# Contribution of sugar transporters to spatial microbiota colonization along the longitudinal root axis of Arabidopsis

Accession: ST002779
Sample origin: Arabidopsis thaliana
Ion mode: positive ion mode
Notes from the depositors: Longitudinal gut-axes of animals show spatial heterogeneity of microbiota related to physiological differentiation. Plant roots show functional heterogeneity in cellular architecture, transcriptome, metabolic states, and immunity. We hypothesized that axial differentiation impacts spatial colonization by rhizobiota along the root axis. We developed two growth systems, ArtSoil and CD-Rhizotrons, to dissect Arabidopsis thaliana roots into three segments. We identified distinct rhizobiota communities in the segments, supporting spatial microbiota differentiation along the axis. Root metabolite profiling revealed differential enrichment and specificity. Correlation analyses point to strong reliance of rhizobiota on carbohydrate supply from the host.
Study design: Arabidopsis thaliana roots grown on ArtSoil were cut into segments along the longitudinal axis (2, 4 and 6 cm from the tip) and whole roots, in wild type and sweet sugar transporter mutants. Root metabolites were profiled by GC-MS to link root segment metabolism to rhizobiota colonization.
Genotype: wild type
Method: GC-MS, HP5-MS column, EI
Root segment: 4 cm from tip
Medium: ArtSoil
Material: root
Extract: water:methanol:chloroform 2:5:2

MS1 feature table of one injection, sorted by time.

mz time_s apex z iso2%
162.137 1424 8.8e3 - -
247.240 1424 8.7e3 - -
144.091 1424 8.5e3 - -
245.224 1424 8.2e3 1 -
229.192 1424 8.0e3 1 -
158.107 1424 8.0e3 - -
174.137 1424 7.7e3 - -
227.177 1424 7.0e3 - -
273.255 1424 6.9e3 - -
367.333 1424 6.4e3 - -
287.270 1424 6.4e3 - -
118.076 1424 6.4e3 - -
274.263 1424 6.3e3 - -
169.101 1424 6.3e3 - -
94.076 1424 6.1e3 - -
241.193 1424 5.8e3 - -
231.208 1424 5.3e3 1 -
151.146 1424 5.3e3 1 -
302.293 1424 5.3e3 - -
128.061 1424 4.4e3 - -
156.090 1424 4.2e3 - -
205.192 1424 4.1e3 - -
103.054 1424 4.0e3 - -
165.162 1424 4.0e3 1 -
186.136 1424 3.9e3 - -
183.115 1424 3.8e3 - -
219.207 1424 3.7e3 - -
216.183 1424 3.7e3 - -
221.223 1424 3.6e3 - -
301.286 1424 3.6e3 - -
235.238 1424 3.4e3 - -
341.316 1424 3.2e3 - -
101.041 1424 3.2e3 - -
485.412 1424 2.9e3 - -
188.153 1424 2.9e3 - -
254.201 1424 2.7e3 - -
248.245 1424 2.6e3 - -
179.178 1424 2.6e3 - -
242.197 1424 2.5e3 - -
139.147 1424 2.5e3 - -
